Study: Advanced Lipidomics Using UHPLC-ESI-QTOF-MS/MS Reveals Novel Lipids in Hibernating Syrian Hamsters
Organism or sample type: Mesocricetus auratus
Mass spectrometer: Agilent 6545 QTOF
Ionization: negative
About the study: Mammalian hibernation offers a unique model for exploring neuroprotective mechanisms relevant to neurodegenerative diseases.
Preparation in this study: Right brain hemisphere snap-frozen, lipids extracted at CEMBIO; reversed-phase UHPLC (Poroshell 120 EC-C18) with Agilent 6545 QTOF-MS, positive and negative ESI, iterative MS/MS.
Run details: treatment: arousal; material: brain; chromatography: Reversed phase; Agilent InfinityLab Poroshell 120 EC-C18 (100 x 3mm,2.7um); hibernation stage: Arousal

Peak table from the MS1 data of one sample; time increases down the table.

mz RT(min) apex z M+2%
630.548 11.73 1.4e3 - -
646.548 11.73 1.4e3 - -
429.013 11.73 1.2e3 - -
121.029 11.73 1.1e3 - -
583.377 11.73 1.1e3 - -
914.658 11.73 1.0e3 - -
796.583 11.74 6.4e3 1 -
880.645 11.74 6.1e3 1 29
668.583 11.74 4.6e3 1 -
671.556 11.74 4.4e3 1 -
470.277 11.74 4.3e3 1 -
387.025 11.74 4.1e3 - -
886.593 11.74 3.7e3 1 -
723.577 11.74 3.1e3 - -
644.538 11.74 2.5e3 1 -
411.346 11.74 2.4e3 - -
347.010 11.74 2.2e3 - -
482.298 11.74 2.1e3 - -
968.599 11.74 1.6e3 - -
593.019 11.74 1.6e3 - -
665.534 11.74 1.4e3 - -
309.172 11.74 1.2e3 - -
101.966 11.74 1.1e3 - -
978.682 11.74 1.1e3 - -
394.316 11.74 1.1e3 - -
522.276 11.74 1.0e3 - -
793.560 11.75 8.1e3 - -
213.057 11.75 5.9e3 1 -
634.576 11.75 3.4e3 1 -
694.598 11.75 3.2e3 1 -
871.576 11.75 3.1e3 1 -
697.572 11.75 2.5e3 1 -
757.583 11.75 1.6e3 - -
457.275 11.75 1.6e3 - -
456.280 11.75 1.1e3 - -
828.654 11.75 5.3e3 1 -
834.562 11.75 4.1e3 1 -
116.927 11.75 2.3e3 - -
297.278 11.75 1.8e3 - -
916.566 11.75 1.7e3 1 -
899.604 11.75 1.7e3 - -
766.574 11.75 1.6e3 1 -
807.604 11.75 1.1e3 - -
157.122 11.75 1.0e3 - -
794.649 11.76 8.3e3 1 19
833.630 11.76 2.9e3 - -
768.635 11.76 1.3e3 - -
1018.677 11.76 1.3e3 - -
710.322 11.76 1.2e3 - -
628.319 11.76 1.1e3 - -
904.654 11.77 8.1e3 1 -
1024.584 11.77 7.5e3 1 24
311.294 11.77 7.1e3 1 -
887.698 11.77 5.1e3 1 -
863.656 11.77 4.6e3 - -
1106.586 11.77 3.8e3 1 24
897.591 11.77 3.4e3 1 -
936.674 11.77 3.3e3 1 -
863.557 11.77 3.3e3 - -
836.536 11.77 3.3e3 1 -
650.301 11.77 3.1e3 - -
783.598 11.77 1.7e3 - -
926.617 11.77 1.7e3 - -
918.538 11.77 1.6e3 - -
678.602 11.77 1.5e3 - -
1188.588 11.77 1.4e3 1 -
568.298 11.77 1.4e3 - -
732.305 11.77 1.4e3 - -
119.923 11.77 1.2e3 - -
958.567 11.77 1.2e3 - -
596.540 11.77 1.2e3 - -
943.639 11.78 1.7e3 - -
808.588 11.78 1.6e3 1 -
884.579 11.78 1.5e3 - -
685.495 11.78 1.4e3 - -
803.641 11.78 1.2e3 - -
802.574 11.79 7.3e3 1 -
305.022 11.79 3.2e3 - -
365.266 11.79 3.1e3 - -
699.478 11.79 2.2e3 1 -
565.438 11.79 1.4e3 - -
132.922 11.79 1.1e3 - -
663.522 11.79 1.1e3 - -
199.169 11.79 9.6e2 - -
970.718 11.80 5.7e3 1 22
667.562 11.80 5.3e3 1 -
425.362 11.80 3.5e3 - -
784.547 11.80 3.3e3 1 -
455.277 11.80 2.9e3 - -
808.666 11.80 2.9e3 1 -
640.544 11.80 1.7e3 - -
944.699 11.80 1.4e3 - -
829.585 11.80 1.2e3 - -
294.179 11.80 1.0e3 - -
339.325 11.80 5.5e3 - -
236.078 11.80 4.1e3 - -
439.378 11.80 3.3e3 - -
1056.570 11.80 2.9e3 - -
900.639 11.80 2.7e3 - -
325.310 11.80 2.3e3 - -
693.577 11.80 1.8e3 - -
185.154 11.80 1.3e3 - -
410.407 11.80 1.2e3 - -
840.568 11.80 1.1e3 - -
354.344 11.80 1.1e3 - -
205.159 11.80 1.0e3 - -
139.022 11.80 1.0e3 - -
875.657 11.81 7.3e3 1 -
974.568 11.81 7.0e3 1 -
856.641 11.81 5.4e3 - -
928.669 11.81 4.4e3 1 -
813.537 11.81 2.9e3 - -
922.660 11.81 2.9e3 1 -
758.573 11.81 2.8e3 1 -
954.688 11.81 2.4e3 - -
601.341 11.81 1.7e3 - -
699.587 11.81 1.6e3 - -
826.539 11.81 1.5e3 - -
946.620 11.81 1.4e3 - -
759.497 11.81 9.9e2 - -
544.508 11.82 3.9e3 - -
806.626 11.82 2.7e3 - -
1458.125 11.82 2.6e3 1 -
1542.227 11.82 2.5e3 1 -
1516.212 11.82 2.4e3 1 -
660.592 11.82 1.9e3 - -
720.611 11.82 1.9e3 - -
681.532 11.82 1.6e3 - -
784.585 11.82 1.5e3 - -
706.576 11.82 1.2e3 - -
1484.141 11.83 2.5e3 1 -
878.582 11.83 1.8e3 - -
820.664 11.83 1.0e3 - -
1636.231 11.84 2.1e3 1 -
923.689 11.84 1.6e3 - -
1510.155 11.84 1.3e3 1 -
1096.804 11.84 9.7e2 - -
930.596 11.85 7.4e3 1 30
1150.852 11.85 7.2e3 1 37
1102.852 11.85 7.1e3 1 57
924.691 11.85 6.6e3 1 30
1136.837 11.85 6.4e3 1 63
1082.914 11.85 6.0e3 1 21
1164.868 11.85 5.6e3 1 28
870.663 11.85 5.5e3 - -
1130.883 11.85 4.4e3 1 35
934.665 11.85 4.0e3 1 29
1646.295 11.85 4.0e3 1 63
1124.835 11.85 3.9e3 1 32
1672.311 11.85 3.9e3 1 63
882.669 11.85 3.7e3 1 -
898.675 11.85 3.5e3 1 -
1076.836 11.85 3.3e3 1 34
1090.848 11.85 3.3e3 1 -
1054.885 11.85 3.1e3 1 -
1110.821 11.85 3.0e3 1 30
982.656 11.85 2.6e3 1 -
916.670 11.85 2.5e3 1 -
930.685 11.85 2.3e3 1 -
1122.820 11.85 2.0e3 1 -
964.671 11.85 1.6e3 1 -
953.716 11.85 1.3e3 - -
921.650 11.85 1.3e3 - -
1080.900 11.85 6.2e3 1 -
1116.868 11.85 5.7e3 1 45
956.702 11.85 3.0e3 1 33
1604.241 11.85 3.0e3 1 75
914.686 11.85 2.1e3 1 -
815.625 11.85 2.0e3 - -
1144.898 11.85 2.0e3 1 -
1578.224 11.85 1.9e3 1 -
1662.248 11.85 1.8e3 1 59
1103.731 11.85 1.2e3 - -
905.635 11.86 4.2e3 - -
904.591 11.86 2.9e3 1 106
662.608 11.86 1.7e3 - -
879.621 11.87 5.1e3 - -
610.577 11.87 3.0e3 1 -
640.585 11.87 2.6e3 - -
867.665 11.87 1.7e3 - -
635.524 11.87 1.6e3 - -
804.636 11.87 1.2e3 - -
808.587 11.87 1.1e3 - -
1024.040 11.87 1.1e3 - -
822.601 11.88 7.8e3 1 -
988.666 11.88 7.3e3 1 20
918.669 11.88 6.1e3 1 24
1022.672 11.88 5.4e3 1 23
415.306 11.88 3.2e3 - -
962.651 11.88 3.0e3 1 -
389.290 11.88 2.7e3 - -
915.650 11.88 1.7e3 - -
849.754 11.88 1.6e3 - -
223.081 11.88 1.2e3 - -
187.096 11.88 1.0e3 - -
918.580 11.89 8.1e3 1 26
629.491 11.89 6.7e3 1 37
757.586 11.89 6.5e3 - -
118.923 11.89 6.0e3 - -
1070.670 11.89 5.6e3 1 -
830.671 11.89 3.7e3 1 -
1000.584 11.89 3.0e3 1 -
1044.654 11.89 2.3e3 - -
831.597 11.89 2.2e3 - -
943.639 11.89 2.0e3 1 -
713.602 11.89 1.6e3 - -
817.580 11.89 1.5e3 - -
309.172 11.89 1.2e3 - -
306.217 11.89 1.2e3 - -
383.173 11.89 1.2e3 - -
713.433 11.89 1.1e3 - -
850.674 11.90 7.8e3 1 19
856.686 11.90 7.6e3 1 -
285.221 11.90 6.7e3 - -
211.061 11.90 5.9e3 1 -
417.321 11.90 5.2e3 1 -
303.231 11.90 5.1e3 - -
419.301 11.90 4.8e3 1 -
856.606 11.90 4.1e3 1 -
675.541 11.90 3.7e3 1 -
927.801 11.90 3.1e3 1 -
689.538 11.90 2.8e3 1 -
983.018 11.90 2.7e3 - -
437.289 11.90 2.7e3 - -
843.596 11.90 2.3e3 - -
796.665 11.90 2.1e3 - -
691.551 11.90 2.0e3 - -
740.639 11.90 1.9e3 - -
292.202 11.90 1.6e3 - -
116.928 11.90 1.5e3 - -
387.025 11.90 1.5e3 - -
519.348 11.90 1.5e3 - -
455.278 11.90 1.2e3 - -
533.386 11.90 1.1e3 - -
714.615 11.90 1.1e3 - -
848.806 11.90 7.1e3 1 -
523.330 11.90 4.7e3 1 -
676.598 11.90 4.6e3 1 -
899.771 11.90 3.7e3 1 -
863.597 11.90 3.6e3 - -
752.550 11.90 3.6e3 - -
638.573 11.90 3.6e3 1 -
724.518 11.90 3.3e3 1 -
696.614 11.90 2.0e3 - -
972.732 11.90 1.7e3 - -
670.597 11.90 1.5e3 - -
712.558 11.90 1.4e3 - -
743.611 11.90 1.2e3 - -
697.545 11.90 1.2e3 - -
868.001 11.90 9.4e2 - -
618.582 11.91 5.8e3 1 -
732.576 11.91 5.0e3 1 -
636.592 11.91 4.4e3 1 -
1635.337 11.91 2.2e3 - -
874.822 11.91 1.8e3 - -
905.649 11.91 1.2e3 - -
940.618 11.92 8.4e3 1 -
1564.247 11.92 6.0e3 1 54
1054.674 11.92 3.6e3 1 -
1590.263 11.92 2.5e3 1 -
1134.857 11.92 2.4e3 1 -
1120.842 11.92 2.3e3 1 -
888.594 11.92 2.1e3 1 106
1114.888 11.92 1.9e3 1 -
902.853 11.92 1.0e3 - -
818.627 11.93 8.3e3 1 47
1092.937 11.93 7.5e3 1 25
892.692 11.93 6.3e3 1 42
1064.906 11.93 6.0e3 1 31
972.671 11.93 4.1e3 1 -
927.677 11.93 4.0e3 1 -
896.644 11.93 3.9e3 1 -
769.621 11.93 3.1e3 1 -
1086.857 11.93 2.6e3 1 -
1100.872 11.93 2.5e3 1 -
792.590 11.93 2.0e3 - -
1148.873 11.93 1.8e3 1 -
593.408 11.93 1.8e3 - -
648.593 11.93 1.6e3 - -
1006.676 11.93 1.5e3 - -
797.652 11.93 1.5e3 - -
1114.694 11.93 1.4e3 - -
912.677 11.93 1.3e3 - -
340.329 11.93 1.3e3 - -
525.330 11.93 1.1e3 - -
1136.677 11.93 1.0e3 - -
661.539 11.94 3.0e3 1 -
1117.699 11.94 2.6e3 1 -
823.646 11.94 1.8e3 - -
625.561 11.94 1.8e3 - -
519.369 11.94 1.7e3 - -
796.628 11.94 1.2e3 - -
553.498 11.95 4.8e3 1 -
667.515 11.95 2.0e3 - -
1610.333 11.95 4.4e3 1 -
684.612 11.95 2.9e3 - -
1556.243 11.95 2.7e3 1 50
1637.349 11.95 2.1e3 - -
683.582 11.95 1.8e3 - -
699.578 11.95 1.6e3 - -
644.597 11.96 8.2e3 1 -
1628.343 11.96 7.0e3 1 50
1084.932 11.96 6.7e3 1 25
758.591 11.96 6.3e3 1 -
964.667 11.96 6.1e3 1 -
986.659 11.96 4.9e3 1 -
1050.703 11.96 4.6e3 1 -
710.628 11.96 4.4e3 1 -
958.645 11.96 4.2e3 - -
1046.670 11.96 3.9e3 1 -
1078.851 11.96 3.8e3 1 -
1056.901 11.96 3.8e3 1 -
1092.866 11.96 3.6e3 1 -
854.589 11.96 3.6e3 1 -
1106.879 11.96 3.3e3 1 -
959.637 11.96 3.2e3 - -
1000.735 11.96 3.1e3 1 -
932.703 11.96 2.8e3 1 -
1112.836 11.96 2.7e3 1 -
1110.947 11.96 2.5e3 1 -
990.682 11.96 2.4e3 1 -
1082.916 11.96 2.4e3 1 -
918.640 11.96 2.2e3 - -
918.686 11.96 2.1e3 - -
1072.684 11.96 1.9e3 - -
911.706 11.96 1.8e3 - -
928.868 11.96 1.7e3 - -
958.716 11.96 1.5e3 - -
776.550 11.96 1.4e3 - -
946.657 11.96 1.1e3 - -
956.658 11.97 7.8e3 - -
1026.751 11.97 5.0e3 1 -
1600.269 11.97 3.6e3 1 -
1640.346 11.97 3.4e3 1 -
1583.261 11.97 3.3e3 1 -
1126.850 11.97 3.2e3 1 -
1132.898 11.97 1.7e3 - -
1614.329 11.98 5.7e3 1 57
880.602 11.98 5.1e3 1 46
981.704 11.98 4.7e3 - -
765.623 11.98 4.3e3 1 -
920.679 11.98 3.2e3 1 -
1138.853 11.98 3.2e3 1 92
1152.867 11.98 3.0e3 1 -
1626.321 11.98 2.9e3 1 -
857.604 11.98 2.8e3 1 -
1068.902 11.98 2.7e3 1 -
1118.883 11.98 2.4e3 1 67
1124.838 11.98 2.3e3 1 -
1609.277 11.98 1.6e3 - -
700.585 11.98 1.4e3 - -
972.646 11.99 7.5e3 1 30
944.613 11.99 6.6e3 1 30
896.685 11.99 4.3e3 - -
805.594 11.99 4.1e3 - -
1096.933 11.99 3.7e3 1 -
779.590 11.99 3.4e3 - -
1104.869 11.99 3.1e3 1 -
1052.767 11.99 2.9e3 1 -
930.641 11.99 2.9e3 1 -
883.610 11.99 2.8e3 1 -
1090.854 11.99 2.6e3 1 -
824.580 11.99 2.0e3 - -
998.658 11.99 1.6e3 - -
1062.704 11.99 1.5e3 - -
962.608 11.99 1.2e3 - -
832.617 12.00 7.8e3 1 -
852.692 12.00 5.9e3 - -
976.667 12.00 5.4e3 1 -
957.662 12.00 5.0e3 - -
1058.671 12.00 4.8e3 1 -
481.425 12.00 3.5e3 - -
467.409 12.00 3.4e3 - -
913.703 12.00 1.4e3 - -
855.656 12.00 6.4e3 1 -
888.609 12.00 4.8e3 1 62
976.735 12.00 3.5e3 - -
982.673 12.00 3.3e3 1 42
453.393 12.00 3.1e3 - -
1038.661 12.00 2.7e3 1 -
641.535 12.00 2.1e3 - -
771.456 12.00 1.5e3 - -
353.341 12.01 4.3e3 1 -
1102.888 12.01 1.9e3 - -
1136.872 12.01 1.8e3 - -
696.550 12.01 1.7e3 - -
682.532 12.01 1.6e3 - -
579.533 12.01 1.2e3 - -
942.634 12.02 8.0e3 1 -
657.577 12.02 5.8e3 1 -
892.602 12.02 4.5e3 1 -
1056.691 12.02 4.1e3 1 -
866.589 12.02 4.0e3 1 -
899.665 12.02 4.0e3 - -
683.593 12.02 3.6e3 - -
1094.953 12.02 3.1e3 1 -
708.582 12.02 2.8e3 - -
1066.922 12.02 2.8e3 - -
974.684 12.02 2.5e3 - -
945.650 12.02 2.3e3 - -
